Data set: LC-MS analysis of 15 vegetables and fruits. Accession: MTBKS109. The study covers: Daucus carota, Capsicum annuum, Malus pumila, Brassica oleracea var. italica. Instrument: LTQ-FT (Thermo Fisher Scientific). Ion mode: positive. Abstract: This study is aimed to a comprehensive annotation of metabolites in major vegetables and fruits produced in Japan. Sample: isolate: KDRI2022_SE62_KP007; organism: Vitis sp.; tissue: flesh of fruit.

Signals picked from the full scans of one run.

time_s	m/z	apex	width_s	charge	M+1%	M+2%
2133	839.161	9.0e3	39	-	-	-
2133	266.232	7.0e3	82	-	-	-
2136	251.033	4.9e3	48	-	-	-
2140	1172.267	8.2e3	67	-	-	-
2143	294.263	1.4e4	723	-	-	-
2143	562.950	7.7e3	58	-	-	-
2143	392.285	6.1e3	77	-	-	-
2148	220.557	3.3e3	30	-	-	-
2153	483.149	1.8e4	26	-	-	-
2153	673.637	5.9e3	39	-	-	-
2158	317.120	2.1e4	19	-	-	-
2158	403.157	1.2e4	14	-	-	-
2163	748.643	2.1e4	42	-	-	-
2163	964.824	2.0e4	143	-	-	-
2163	390.175	1.9e4	18	-	-	-
2163	847.062	1.3e4	50	-	-	-
2163	967.417	1.2e4	62	-	-	-
2163	611.602	1.0e4	58	-	-	-
2163	1120.614	9.7e3	52	-	-	-
2163	612.301	9.0e3	25	-	-	-
2163	749.424	5.8e3	42	-	-	-
2175	316.036	5.5e3	63	-	-	-
2178	257.138	1.8e4	19	-	-	-
2178	464.248	1.1e4	19	-	-	-
2178	419.191	1.0e4	15	-	-	-
2178	675.321	6.6e3	46	-	-	-
2182	407.190	1.8e4	28	-	-	-
2182	865.189	1.2e4	24	1	62	-
2182	263.148	1.0e4	20	-	-	-
2182	199.988	9.6e3	145	-	-	-
2186	279.137	1.9e4	16	-	-	-
2186	442.227	1.7e4	25	-	-	-
2186	365.063	8.9e3	22	-	-	-
2186	168.065	6.5e3	251	-	-	-
2190	865.202	1.1e4	117	-	-	-
2190	676.596	9.3e3	154	-	-	-
2190	866.193	7.1e3	30	-	-	-
2190	467.116	6.3e3	22	-	-	-
2190	272.112	6.3e3	80	-	-	-
2195	406.164	1.9e4	22	-	-	-
2195	959.672	1.6e4	63	-	-	-
2195	372.165	7.1e3	25	-	-	-
2195	613.694	6.8e3	22	-	-	-
2199	674.483	1.8e4	112	-	-	-
2204	481.134	1.8e4	26	-	-	-
2208	883.205	1.5e4	137	-	-	-
2208	846.069	1.3e4	47	-	-	-
2208	610.570	9.9e3	58	-	-	-
2221	1157.267	1.3e4	49	-	-	-
2225	959.676	1.1e4	16	-	-	-
2232	884.190	6.6e3	44	-	-	-
2236	610.305	2.0e4	18	-	-	-
2236	595.142	6.5e3	38	-	-	-
2240	616.083	1.0e4	14	-	-	-
2240	577.132	8.6e3	123	-	-	-
2240	205.090	6.3e3	86	-	-	-
2244	250.210	3.2e3	18	-	-	-
2248	290.075	1.2e4	23	-	-	-
2248	562.952	8.9e3	38	-	-	-
2252	577.249	1.6e4	40	-	-	-
2252	722.667	1.2e4	38	-	-	-
2257	292.060	9.4e3	222	-	-	-
2263	433.206	1.4e4	28	-	-	-
2263	595.259	1.2e4	59	-	-	-
2263	673.640	9.8e3	95	-	-	-
2263	613.689	8.7e3	109	-	-	-
2263	613.273	8.5e3	69	-	-	-
2263	675.326	7.5e3	29	-	-	-
2263	367.076	4.1e3	49	-	-	-
2268	843.095	2.0e4	75	-	-	-
2268	751.765	7.9e3	92	-	-	-
2268	252.217	5.3e3	98	-	-	-
2268	389.221	5.3e3	18	-	-	-
2273	372.165	2.2e4	23	-	-	-
2273	964.826	1.6e4	200	-	-	-
2273	365.063	1.3e4	28	-	-	-
2273	847.063	8.7e3	38	-	-	-
2277	248.112	8.6e3	17	-	-	-
2281	722.175	1.0e4	49	-	-	-
2281	839.155	7.8e3	54	-	-	-
2281	254.101	4.7e3	28	-	-	-
2285	635.252	1.3e4	24	-	-	-
2285	466.227	1.2e4	19	-	-	-
2290	866.203	2.2e4	100	2	78	-
2301	1010.738	1.6e4	58	2	82	-
2305	1153.266	4.7e3	29	-	-	-
2309	205.089	5.1e3	112	-	-	-
2316	297.039	4.7e3	39	-	-	-
2321	1010.231	1.3e4	71	1	65	-
2321	1154.760	9.7e3	46	-	-	-
2326	1154.775	9.1e3	102	-	-	-
2331	346.150	1.8e4	17	-	-	-
2331	367.080	7.4e3	70	-	-	-
2331	1011.726	7.0e3	38	-	-	-
2331	865.199	6.2e3	62	-	-	-
2331	316.034	4.0e3	34	-	-	-
2335	374.178	6.6e3	23	-	-	-
2339	674.483	1.8e4	92	-	-	-
2339	967.418	1.2e4	101	-	-	-
2339	236.091	8.2e3	16	-	-	-
